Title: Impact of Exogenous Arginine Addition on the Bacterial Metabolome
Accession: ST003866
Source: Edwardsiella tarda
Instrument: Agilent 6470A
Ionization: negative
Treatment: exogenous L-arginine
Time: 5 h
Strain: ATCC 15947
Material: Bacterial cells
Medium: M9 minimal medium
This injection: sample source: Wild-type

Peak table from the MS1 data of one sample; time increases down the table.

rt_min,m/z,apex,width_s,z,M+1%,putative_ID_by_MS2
11.22,112.985,1.0e8,2,-,-,
11.27,130.943,6.8e7,4,-,-,
11.28,351.252,1.4e7,4,1,22,
11.28,419.239,5.3e6,4,1,21,
11.29,112.985,9.6e7,2,-,-,
11.29,283.265,2.8e7,4,1,20,
11.37,523.304,1.8e7,10,1,27,
11.37,362.941,4.1e6,16,1,18,
11.39,582.881,4.8e6,12,1,11,
11.40,514.893,7.3e6,14,1,9,
11.42,446.906,1.0e7,19,1,9,
11.42,115.921,5.0e6,37,-,-,
11.42,226.965,4.2e6,37,-,-,
11.45,378.918,2.0e7,26,1,7,
11.51,310.931,2.6e7,35,1,6,
11.51,576.864,7.0e6,22,1,11,
11.52,508.876,1.1e7,28,1,11,
11.56,174.959,9.1e6,31,-,-,
11.59,440.889,1.9e7,29,-,-,
11.59,570.847,8.5e6,25,1,11,
11.59,288.936,7.1e6,31,-,-,
11.59,638.835,5.4e6,23,1,13,
11.65,372.902,2.1e7,30,-,-,
11.65,502.859,8.8e6,26,1,10,
11.68,394.891,7.5e6,2,-,-,
11.68,231.931,5.6e6,2,-,-,
11.68,326.903,5.6e6,2,-,-,
11.68,456.861,4.7e6,18,-,-,
11.74,673.482,5.6e6,19,1,37,
11.86,523.304,2.5e7,8,1,27,LPG 19:1; C25H49O9P [M-H]-
